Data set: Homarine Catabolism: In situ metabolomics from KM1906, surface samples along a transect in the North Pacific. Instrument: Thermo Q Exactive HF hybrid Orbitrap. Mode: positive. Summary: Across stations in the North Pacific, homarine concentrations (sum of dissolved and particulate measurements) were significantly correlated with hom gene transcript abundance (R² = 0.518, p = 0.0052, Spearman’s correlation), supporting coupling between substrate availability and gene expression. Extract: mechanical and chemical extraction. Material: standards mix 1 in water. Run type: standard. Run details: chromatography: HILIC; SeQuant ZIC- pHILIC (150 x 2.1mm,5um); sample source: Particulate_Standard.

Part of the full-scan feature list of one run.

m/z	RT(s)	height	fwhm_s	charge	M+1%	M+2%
244.031	525	2.8e4	14	-	-	-
60.058	526	7.9e4	17	-	-	-
213.093	526	3.7e4	66	-	-	-
108.058	526	2.4e4	6	-	-	-
167.052	527	5.7e4	20	-	-	-
151.096	527	3.5e4	32	-	-	-
145.105	527	3.4e4	8	-	-	-
61.048	527	2.7e4	31	-	-	-
77.039	528	4.0e4	80	-	-	-
88.051	528	3.0e4	5	-	-	-
112.076	529	1.2e5	27	-	-	-
102.055	529	1.1e5	19	-	-	-
75.100	529	9.5e4	42	-	-	-
163.054	529	5.4e4	21	-	-	-
270.075	529	4.7e4	23	-	-	-
67.042	529	3.9e4	23	-	-	-
125.096	529	3.3e4	7	-	-	-
75.027	529	9.9e4	24	-	-	-
154.134	529	9.4e4	19	-	-	-
104.107	529	8.4e4	11	-	-	-
165.064	529	4.2e4	19	-	-	-
178.986	529	3.9e4	17	-	-	-
411.989	529	3.8e4	7	-	-	-
98.097	530	4.6e4	15	-	-	-
258.206	530	3.9e4	6	-	-	-
189.039	530	3.6e4	15	-	-	-
111.056	530	3.1e4	6	-	-	-
151.022	531	5.6e4	24	-	-	-
90.055	531	2.8e4	15	-	-	-
310.045	531	2.6e4	5	-	-	-
270.148	531	2.6e4	8	-	-	-
372.053	532	6.8e4	23	-	-	-
139.988	532	4.5e4	87	-	-	-
86.097	532	3.8e4	8	-	-	-
377.239	533	1.2e5	15	-	-	-
127.095	533	1.1e5	19	-	-	-
168.057	533	6.0e4	22	-	-	-
193.002	533	5.4e4	22	-	-	-
195.122	533	3.8e4	41	-	-	-
241.003	533	3.7e4	7	-	-	-
